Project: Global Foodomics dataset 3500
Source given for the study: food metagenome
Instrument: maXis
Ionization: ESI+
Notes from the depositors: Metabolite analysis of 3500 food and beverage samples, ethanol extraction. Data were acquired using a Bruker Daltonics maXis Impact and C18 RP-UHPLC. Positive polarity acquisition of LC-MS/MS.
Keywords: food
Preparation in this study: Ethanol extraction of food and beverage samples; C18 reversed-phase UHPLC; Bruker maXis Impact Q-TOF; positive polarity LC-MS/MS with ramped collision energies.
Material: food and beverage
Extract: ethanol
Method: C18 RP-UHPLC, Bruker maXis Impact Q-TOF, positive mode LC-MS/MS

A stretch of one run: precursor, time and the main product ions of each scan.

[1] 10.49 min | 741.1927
|Product m/z|relative abundance|
|:-:|:-:|
|429.089|140|
|416.034|101|
|415.035|265|
|360.030|162|
|359.026|525|
|355.068|206|
|344.976|173|
|341.019|167|
|301.059|120|
|300.062|387|
|299.061|999|
|281.049|271|
|239.094|270|
|225.042|210|
|184.071|577|
|167.055|308|
|149.044|274|
|147.066|100|

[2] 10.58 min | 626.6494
|Product m/z|relative abundance|
|:-:|:-:|
|625.043|92|
|624.034|609|
|623.030|999|
|622.025|45|
|542.008|72|
|541.006|159|
|479.990|55|
|478.993|47|
|477.989|61|
|457.993|52|
|456.989|55|
|416.982|62|
|352.959|51|
|331.954|53|
|190.902|162|

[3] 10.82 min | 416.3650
|Product m/z|relative abundance|
|:-:|:-:|
|416.364|243|
|205.123|32|
|191.106|153|
|177.091|61|
|164.081|50|
|152.080|181|
|151.074|999|
|150.067|168|
|138.070|23|
|123.079|29|
|122.074|30|
|80.948|22|

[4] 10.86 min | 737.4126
|Product m/z|relative abundance|
|:-:|:-:|
|737.412|999|
|461.190|57|
|460.191|120|
|459.190|481|
|304.263|72|
|124.935|87|

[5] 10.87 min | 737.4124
|Product m/z|relative abundance|
|:-:|:-:|
|737.413|999|
|735.461|33|
|635.473|32|
|460.192|100|
|459.187|423|
|304.264|36|
|142.949|50|
|124.934|42|

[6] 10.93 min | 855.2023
|Product m/z|relative abundance|
|:-:|:-:|
|855.205|999|
|430.093|40|
|429.083|39|
|373.096|44|
|372.101|62|
|360.026|46|
|359.025|36|
|358.070|46|
|357.068|157|
|356.070|146|
|355.071|157|
|301.058|44|
|300.063|40|
|299.061|85|
|285.011|48|
|281.049|36|
|225.061|42|
|223.066|71|

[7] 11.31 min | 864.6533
|Product m/z|relative abundance|
|:-:|:-:|
|864.654|999|

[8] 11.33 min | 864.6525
|Product m/z|relative abundance|
|:-:|:-:|
|864.654|999|

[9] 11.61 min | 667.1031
|Product m/z|relative abundance|
|:-:|:-:|
|667.104|999|
|652.107|51|
|651.765|63|
|613.477|101|

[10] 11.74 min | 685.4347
|Product m/z|relative abundance|
|:-:|:-:|
|685.435|999|

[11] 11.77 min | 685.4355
|Product m/z|relative abundance|
|:-:|:-:|
|685.435|999|

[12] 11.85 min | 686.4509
|Product m/z|relative abundance|
|:-:|:-:|
|686.447|999|
|684.439|45|
|671.444|50|
|671.119|74|
|670.783|86|
|563.467|36|
|90.977|42|

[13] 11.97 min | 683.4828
|Product m/z|relative abundance|
|:-:|:-:|
|617.503|112|
|616.500|471|
|615.495|999|
|560.523|22|
|559.522|44|
|90.980|23|

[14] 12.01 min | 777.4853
|Product m/z|relative abundance|
|:-:|:-:|
|643.520|113|
|642.514|480|
|641.512|999|
|158.964|32|
|90.978|31|

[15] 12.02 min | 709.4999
|Product m/z|relative abundance|
|:-:|:-:|
|706.465|58|
|706.133|121|
|705.796|33|
|643.520|106|
|642.514|481|
|641.513|999|
|327.224|22|
|90.976|29|

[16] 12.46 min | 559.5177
|Product m/z|relative abundance|
|:-:|:-:|
|559.520|999|
|158.965|34|

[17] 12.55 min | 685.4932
|Product m/z|relative abundance|
|:-:|:-:|
|619.519|118|
|618.517|407|
|617.511|999|
|327.227|51|
|301.207|32|
|90.977|53|

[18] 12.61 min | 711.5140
|Product m/z|relative abundance|
|:-:|:-:|
|645.532|111|
|644.531|532|
|643.527|999|
|595.469|30|
|327.224|37|
|90.978|41|

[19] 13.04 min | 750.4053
|Product m/z|relative abundance|
|:-:|:-:|
|713.382|39|
|712.385|154|
|711.380|532|
|710.384|519|
|709.381|999|
|693.354|21|
|216.922|22|
|158.963|20|

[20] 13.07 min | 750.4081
|Product m/z|relative abundance|
|:-:|:-:|
|713.391|35|
|712.382|199|
|711.379|435|
|710.386|442|
|709.380|999|

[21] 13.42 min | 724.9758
|Product m/z|relative abundance|
|:-:|:-:|
|724.976|36|
|713.953|71|
|712.958|22|
|711.960|91|
|704.961|59|
|703.959|400|
|702.962|110|
|701.961|999|
|683.939|42|
|681.953|123|
|637.930|28|
|602.021|66|
|582.011|66|

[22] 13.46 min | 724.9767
|Product m/z|relative abundance|
|:-:|:-:|
|724.977|53|
|713.957|39|
|711.956|90|
|704.960|44|
|703.959|417|
|702.965|202|
|701.962|999|
|683.953|47|
|681.957|93|
|622.027|55|
|602.023|48|
|582.024|47|
